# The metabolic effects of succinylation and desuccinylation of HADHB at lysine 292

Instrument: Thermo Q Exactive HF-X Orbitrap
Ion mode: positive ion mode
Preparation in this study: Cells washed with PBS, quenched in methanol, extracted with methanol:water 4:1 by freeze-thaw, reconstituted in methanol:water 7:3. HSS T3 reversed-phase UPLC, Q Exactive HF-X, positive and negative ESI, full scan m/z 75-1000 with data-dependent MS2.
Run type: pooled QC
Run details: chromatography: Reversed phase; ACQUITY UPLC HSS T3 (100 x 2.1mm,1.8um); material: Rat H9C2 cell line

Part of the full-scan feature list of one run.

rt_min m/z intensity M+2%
6.51 456.351 6.4e6 -
6.51 468.345 5.2e6 -
6.51 728.559 2.7e6 -
6.51 500.378 2.0e6 -
6.51 410.266 1.7e6 -
6.51 221.190 1.6e6 -
6.51 703.652 1.6e6 -
6.51 161.060 1.3e6 -
6.52 351.272 8.6e6 -
6.52 219.174 5.2e6 -
6.52 576.296 2.5e6 -
6.52 395.301 2.3e6 -
6.52 779.583 2.0e6 -
6.52 129.128 1.7e6 -
6.52 787.684 1.6e6 -
6.53 191.107 8.2e6 -
6.53 215.106 6.4e6 -
6.53 105.042 4.7e6 -
6.53 203.071 4.4e6 -
6.53 237.185 3.9e6 -
6.53 270.279 2.3e6 -
6.53 239.106 1.8e6 -
6.53 79.990 1.5e6 -
6.55 227.201 4.8e6 -
6.55 123.578 2.7e6 -
6.55 508.379 2.6e6 -
6.55 343.286 2.4e6 -
6.55 803.632 2.3e6 -
6.55 237.111 2.2e6 -
6.55 496.267 2.1e6 -
6.55 144.982 1.5e6 -
6.55 370.223 1.5e6 -
6.55 226.217 1.5e6 -
6.55 454.290 1.4e6 -
6.56 516.304 5.1e6 -
6.56 355.070 2.6e6 -
6.56 317.189 2.3e6 -
6.56 284.295 1.9e6 -
6.56 123.583 1.9e6 -
6.56 115.075 1.8e6 -
6.56 440.278 1.8e6 -
6.57 398.327 9.5e6 -
6.57 785.659 2.0e6 -
6.57 301.164 1.1e6 -
6.57 143.107 9.9e5 -
6.58 385.273 7.7e6 -
6.58 814.689 3.5e6 -
6.58 572.336 3.4e6 -
6.58 705.529 2.7e6 -
6.58 779.571 2.2e6 -
6.58 183.142 9.6e5 -
6.60 380.320 5.6e6 -
6.60 343.292 5.5e6 -
6.60 721.559 5.0e6 -
6.60 359.291 3.1e6 -
6.60 337.274 2.3e6 -
6.60 761.672 1.7e6 -
6.60 119.090 1.5e6 -
6.60 96.922 7.8e5 -
6.61 763.607 9.4e6 -
6.61 719.597 7.7e6 -
6.61 675.541 7.6e6 -
6.61 729.588 7.5e6 -
6.61 744.556 6.9e6 -
6.61 720.593 5.9e6 -
6.61 690.557 5.8e6 -
6.61 749.528 5.6e6 -
6.61 802.621 5.3e6 -
6.61 776.550 5.0e6 -
6.61 437.321 3.8e6 -
6.61 835.603 3.7e6 -
6.61 723.519 3.6e6 -
6.61 195.138 2.8e6 -
6.61 764.546 2.6e6 -
6.61 234.185 2.3e6 -
6.61 247.169 2.2e6 -
6.61 201.164 2.1e6 -
6.61 84.619 2.0e6 -
6.61 87.398 2.0e6 -
6.61 84.287 1.9e6 -
6.61 342.286 1.8e6 -
6.61 442.337 1.7e6 -
6.61 78.397 1.5e6 -
6.61 190.150 1.4e6 -
6.61 78.400 1.3e6 -
6.61 82.951 1.1e6 -
6.61 81.288 9.6e5 -
6.62 81.393 5.9e6 -
6.62 781.556 5.8e6 -
6.62 778.571 5.2e6 -
6.62 339.337 4.8e6 -
6.62 78.173 3.6e6 -
6.62 837.616 3.3e6 -
6.62 777.565 3.0e6 -
6.62 833.584 2.9e6 -
6.62 81.396 2.8e6 -
6.62 693.523 2.7e6 -
6.62 219.101 2.5e6 -
6.62 81.505 2.4e6 -
6.62 194.154 2.2e6 -
